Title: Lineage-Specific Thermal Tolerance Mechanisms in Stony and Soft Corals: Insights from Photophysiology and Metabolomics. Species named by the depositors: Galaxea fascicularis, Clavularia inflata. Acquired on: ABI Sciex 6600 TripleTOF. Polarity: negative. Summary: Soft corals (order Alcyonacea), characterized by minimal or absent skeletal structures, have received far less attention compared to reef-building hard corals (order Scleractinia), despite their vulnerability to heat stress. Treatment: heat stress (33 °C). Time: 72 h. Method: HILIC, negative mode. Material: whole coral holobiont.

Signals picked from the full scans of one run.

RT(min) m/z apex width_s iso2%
4.35 878.562 7.7e4 4 33
4.35 761.484 5.9e4 4 -
4.35 527.325 3.9e4 4 -
4.35 644.404 3.9e4 4 -
4.35 293.170 3.6e4 5 -
4.35 995.639 3.5e4 4 37
4.46 201.025 2.6e5 23 16
4.46 217.003 2.4e5 23 -
4.47 359.013 5.0e4 16 20
4.53 283.128 8.1e4 4 2
4.69 154.018 1.2e5 4 5
4.73 367.104 1.0e5 11 -
4.87 253.092 4.7e4 6 -
4.90 532.162 5.5e4 5 5
4.94 667.136 5.2e4 4 10
4.97 429.134 6.1e4 6 3
5.07 675.365 3.4e4 5 9
5.28 415.122 4.0e4 7 -
5.30 489.170 7.6e4 2 -
5.31 244.082 8.3e5 3 2
5.31 597.211 5.4e4 3 6
5.45 156.991 1.3e5 6 9
5.45 294.902 4.3e4 6 -
5.46 236.861 8.2e4 10 26
5.46 334.837 3.4e4 7 -
5.54 587.180 1.4e5 4 6
5.79 337.076 1.2e5 3 4
5.80 243.098 1.1e5 4 2
5.80 295.006 9.1e4 3 11
5.83 317.055 1.0e6 3 7
5.91 188.938 4.8e4 4 -
5.91 294.902 3.5e4 3 -
5.91 310.933 3.5e4 4 -
5.92 204.970 5.6e4 5 -
5.92 270.941 5.4e4 4 -
5.92 392.935 3.6e4 4 -
5.93 352.944 6.9e4 4 -
5.93 474.937 3.8e4 4 -
5.93 540.909 3.4e4 4 -
5.94 622.911 5.0e4 4 -
5.94 556.939 4.6e4 5 -
5.96 826.907 3.4e4 9 -
5.97 786.917 8.0e4 8 4
5.97 99.006 4.6e4 12 -
5.97 908.910 3.7e4 8 -
5.97 827.915 3.5e4 7 -
5.98 411.986 7.2e4 8 -
5.98 606.966 5.0e4 6 -
5.98 733.936 4.1e4 7 -
5.98 741.948 3.8e4 6 -
5.99 774.937 5.4e4 6 -
5.99 909.920 4.1e4 7 -
6.00 263.011 2.6e5 8 -
6.00 778.986 2.0e5 6 7
6.00 1090.966 1.1e5 5 17
6.00 721.952 1.0e5 6 -
6.00 181.008 9.1e4 11 -
6.00 668.972 8.7e4 5 -
6.00 1114.926 6.7e4 6 -
6.00 639.950 6.0e4 7 -
6.00 897.938 4.4e4 5 -
6.00 700.947 4.0e4 7 -
6.00 832.976 3.8e4 4 -
6.00 909.915 3.6e4 7 -
6.01 141.017 2.7e6 7 -
6.01 305.022 1.8e6 6 2
6.01 387.024 1.6e6 5 3
6.01 469.026 1.1e6 5 3
6.01 551.028 1.0e6 5 4
6.01 223.019 9.4e5 6 1
6.01 633.031 7.8e5 4 6
6.01 574.989 6.5e5 7 5
6.01 345.014 5.7e5 8 2
6.01 656.992 5.6e5 6 6
6.01 715.034 5.3e5 4 8
6.01 738.995 5.2e5 6 5
6.01 492.987 5.0e5 8 4
6.01 820.997 4.0e5 5 7
6.01 427.015 3.9e5 7 3
6.01 509.018 3.0e5 7 -
6.01 902.999 2.8e5 5 12
6.01 762.956 2.6e5 6 5
6.01 614.981 2.6e5 8 -
6.01 797.036 2.5e5 4 6
6.01 680.953 2.5e5 7 4
6.01 844.958 2.5e5 6 6
6.01 696.984 2.5e5 7 6
6.01 926.960 2.3e5 5 8
6.01 985.002 1.7e5 4 9
6.01 1008.962 1.7e5 5 12
6.01 950.922 1.2e5 6 -
6.01 879.038 1.2e5 4 -
6.01 860.989 1.1e5 6 9
6.01 884.950 1.1e5 6 14
6.01 591.019 1.1e5 7 3
6.01 1032.925 1.0e5 6 -
6.01 868.919 9.9e4 7 -
6.01 803.955 9.6e4 5 -
6.01 709.974 8.9e4 4 -
6.01 802.947 8.6e4 7 -
6.01 1067.005 8.4e4 4 8
6.01 627.971 8.1e4 6 -
6.01 966.953 8.0e4 6 13
6.01 961.042 7.1e4 3 -
6.01 750.975 7.1e4 4 -
6.01 815.936 6.0e4 6 -
6.01 1172.967 6.0e4 4 -
6.01 688.968 5.9e4 5 -
6.01 856.938 5.8e4 5 -
6.01 647.966 5.6e4 6 -
6.01 586.971 5.4e4 5 -
6.01 791.977 5.2e4 4 -
6.01 1149.006 4.1e4 4 -
6.01 1196.930 3.9e4 5 -
6.01 991.923 3.6e4 5 -
6.01 782.952 3.6e4 5 -
6.01 1043.043 3.5e4 3 -
6.01 979.939 3.5e4 4 -
6.02 410.984 6.3e5 8 -
6.02 1048.953 4.6e4 6 -
6.03 328.982 2.9e5 9 -
6.03 532.979 2.0e5 9 -
6.03 598.950 1.5e5 9 -
6.03 720.945 7.1e4 8 -
6.04 450.976 1.5e5 11 -
6.04 638.941 6.9e4 9 -
6.04 704.913 6.3e4 9 -
6.05 246.980 2.4e5 11 -
6.05 368.974 1.3e5 11 -
6.05 516.948 9.3e4 11 -
6.05 434.945 8.1e4 4 -
6.06 286.972 8.9e4 4 -
6.06 352.943 6.6e4 4 -
6.06 474.937 3.8e4 4 -
6.06 540.909 3.4e4 3 -
6.07 270.941 6.8e4 4 -
6.07 204.969 6.0e4 5 -
6.07 392.935 4.5e4 4 -
6.08 188.938 5.6e4 5 -
6.08 310.933 3.7e4 4 -
6.08 294.902 3.6e4 4 -
6.10 228.931 3.6e4 4 -
6.22 145.061 6.2e4 16 1
6.23 487.175 4.7e4 9 -
6.36 146.046 6.3e4 5 -
6.38 179.056 8.8e4 5 2
6.38 239.076 5.7e4 5 2
6.66 186.040 3.8e4 4 -
6.81 772.332 4.9e4 2 -
6.82 870.299 3.7e4 2 -
6.84 96.960 6.0e5 4 -
6.84 194.926 1.2e5 3 -
6.84 79.957 4.2e4 4 -
6.84 98.956 3.5e4 4 -
6.86 174.936 3.8e4 4 -
6.90 238.892 9.9e5 3 2
7.87 515.161 1.1e5 6 -
7.95 318.857 6.6e4 3 -
8.05 201.025 3.7e4 218 -
9.71 154.947 3.4e4 13 -
